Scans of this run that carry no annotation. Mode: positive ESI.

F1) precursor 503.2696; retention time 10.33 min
strong (>30%): 377.002 437.199 457.272 501.332
medium (5-30%): 90.968 142.945 144.907 227.200 355.236 364.929 411.256 458.289 462.964 492.274

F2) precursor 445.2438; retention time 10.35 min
strong (>30%): 445.244
medium (5-30%): 238.961 276.951 298.202 341.974 442.273 443.299 443.327
weak (<5%): 180.064 244.298 285.980 341.193 374.168 443.241

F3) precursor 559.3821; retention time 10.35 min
strong (>30%): 559.380
medium (5-30%): 87.043 158.964 254.149 254.284 300.203 323.393 457.278 469.298 515.304 549.401 556.370 556.415 557.356

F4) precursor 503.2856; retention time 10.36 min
strong (>30%): 503.283
medium (5-30%): 167.928 343.180 389.405 435.331 446.139 457.285 458.284 459.012 495.767 501.292 501.346
weak (<5%): 216.919 357.074

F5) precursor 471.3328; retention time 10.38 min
strong (>30%): 471.328
medium (5-30%): 198.223 451.947 468.263 468.393 469.309 469.344
weak (<5%): 82.944 137.100 218.922 309.961 369.222 427.309 429.025

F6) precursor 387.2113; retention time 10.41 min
strong (>30%): 229.084 371.236 385.253
medium (5-30%): 134.097 147.101 193.100 193.117 233.116 250.055 283.154 299.100 316.978 322.311 341.189

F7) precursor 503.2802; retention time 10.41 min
strong (>30%): 503.284
medium (5-30%): 437.190 457.291 458.284 501.335
weak (<5%): 198.084 239.043 243.936 399.235 420.911 459.016 473.189 500.321 501.466

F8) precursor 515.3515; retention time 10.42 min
strong (>30%): 515.354
medium (5-30%): 384.285 467.372 471.328 512.506 513.331 513.505
weak (<5%): 232.200 242.085 397.253 427.356 447.067 470.857 512.403

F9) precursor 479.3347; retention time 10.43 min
strong (>30%): 98.982 124.939 132.984 142.897 250.274 311.133 409.212 414.980 431.338 432.973 477.010 477.512
medium (5-30%): 158.962 200.935

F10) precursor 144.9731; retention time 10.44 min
strong (>30%): 121.965
medium (5-30%): 131.961
weak (<5%): 123.961

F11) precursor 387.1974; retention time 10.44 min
strong (>30%): 387.196
medium (5-30%): 318.991 341.189 385.255 385.284
weak (<5%): 82.947 90.974 97.106 98.084 118.061 131.024 131.062 283.151 385.215

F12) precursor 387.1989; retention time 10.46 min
strong (>30%): 387.198
medium (5-30%): 341.153 341.191 342.198 371.231 385.244 385.291
weak (<5%): 102.090 158.954 283.119 320.156 384.669 385.200

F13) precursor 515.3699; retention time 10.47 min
strong (>30%): 80.947 90.973 178.031 337.150 427.269 445.243 460.281 468.814 469.328 470.328 474.188 513.144 513.347 513.518

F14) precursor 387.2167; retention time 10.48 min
strong (>30%): 341.193 385.252 385.290
medium (5-30%): 177.165 220.978 247.923 249.142 326.914 369.217

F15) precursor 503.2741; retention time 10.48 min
strong (>30%): 155.146 241.106 327.117 427.266 436.995 457.278 488.479 501.276 501.325
medium (5-30%): 235.167 295.191 299.154 460.336 460.982

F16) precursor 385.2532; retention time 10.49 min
strong (>30%): 341.196 383.276
medium (5-30%): 118.092 184.974 186.070 207.104 218.910 226.954 235.032 325.172 344.384 368.151 374.303 383.235

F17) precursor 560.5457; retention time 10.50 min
strong (>30%): 206.118 227.925 422.963 442.158 514.383 515.303 518.980 537.558 541.020 552.672 558.369 559.017

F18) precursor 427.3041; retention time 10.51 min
strong (>30%): 427.304
medium (5-30%): 163.001 264.043 425.300
weak (<5%): 158.965 165.073 184.889 190.888 247.127 248.232 311.248 340.987 358.989 425.356

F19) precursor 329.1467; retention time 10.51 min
strong (>30%): 181.049 283.147 284.154 286.988 310.190 312.975 313.323 327.214 327.377

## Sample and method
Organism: Homo sapiens
Mass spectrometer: maXis impact HD
Preparation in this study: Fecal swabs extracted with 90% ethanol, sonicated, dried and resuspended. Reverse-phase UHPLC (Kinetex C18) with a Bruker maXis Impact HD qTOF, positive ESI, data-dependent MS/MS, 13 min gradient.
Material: stool (fecal swab)
Method: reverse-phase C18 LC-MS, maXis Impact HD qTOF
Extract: 90% ethanol-water
Project: American Gut Phase 1 - Metabolomics
Repository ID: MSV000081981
